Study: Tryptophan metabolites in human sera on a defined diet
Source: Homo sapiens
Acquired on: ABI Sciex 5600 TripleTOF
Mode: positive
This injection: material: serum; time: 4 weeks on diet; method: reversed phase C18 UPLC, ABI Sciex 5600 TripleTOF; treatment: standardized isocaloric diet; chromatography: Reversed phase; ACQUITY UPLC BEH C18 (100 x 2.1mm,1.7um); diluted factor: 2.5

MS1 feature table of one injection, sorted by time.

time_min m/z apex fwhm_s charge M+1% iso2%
12.46 103.964 1.0e2 44 - - -
12.46 270.308 7.9e1 16 - - -
12.50 266.237 4.6e2 9 - - -
12.50 108.090 4.3e2 57 - - -
12.50 373.265 3.0e2 11 - - -
12.54 355.304 8.1e2 14 - - -
12.54 464.339 7.5e2 11 - - -
12.54 273.253 7.1e2 9 - - -
12.54 225.209 6.8e2 9 - - -
12.54 201.184 6.7e2 11 - - -
12.54 483.352 6.0e2 9 - - -
12.54 207.196 5.7e2 16 - - -
12.54 395.251 4.6e2 16 - - -
12.54 243.133 4.2e2 14 - - -
12.54 67.033 4.2e2 25 - - -
12.54 226.205 3.0e2 55 - - -
12.54 69.998 2.6e2 69 - - -
12.54 189.182 2.4e2 18 - - -
12.57 347.221 7.8e2 14 - - -
12.57 295.222 6.1e2 18 - - -
12.57 217.129 5.7e2 23 - - -
12.57 153.142 4.5e2 14 - - -
12.57 135.129 4.4e2 11 - - -
12.57 353.285 4.3e2 25 - - -
12.57 220.202 3.4e2 14 - - -
12.57 223.192 3.3e2 30 - - -
12.57 395.213 2.5e2 23 - - -
12.57 179.124 2.3e2 39 - - -
12.57 119.096 2.1e2 9 - - -
12.57 330.242 1.9e2 32 - - -
12.57 123.110 1.9e2 51 - - -
12.57 121.111 1.8e2 16 - - -
12.57 81.075 1.1e2 44 - - -
12.61 237.211 6.1e2 16 - - -
12.61 349.233 4.8e2 39 - - -
12.61 269.277 2.0e2 46 - - -
12.61 147.129 1.9e2 46 - - -
12.61 321.239 1.3e2 21 - - -
12.61 229.224 1.3e2 18 - - -
12.61 97.961 1.2e2 16 - - -
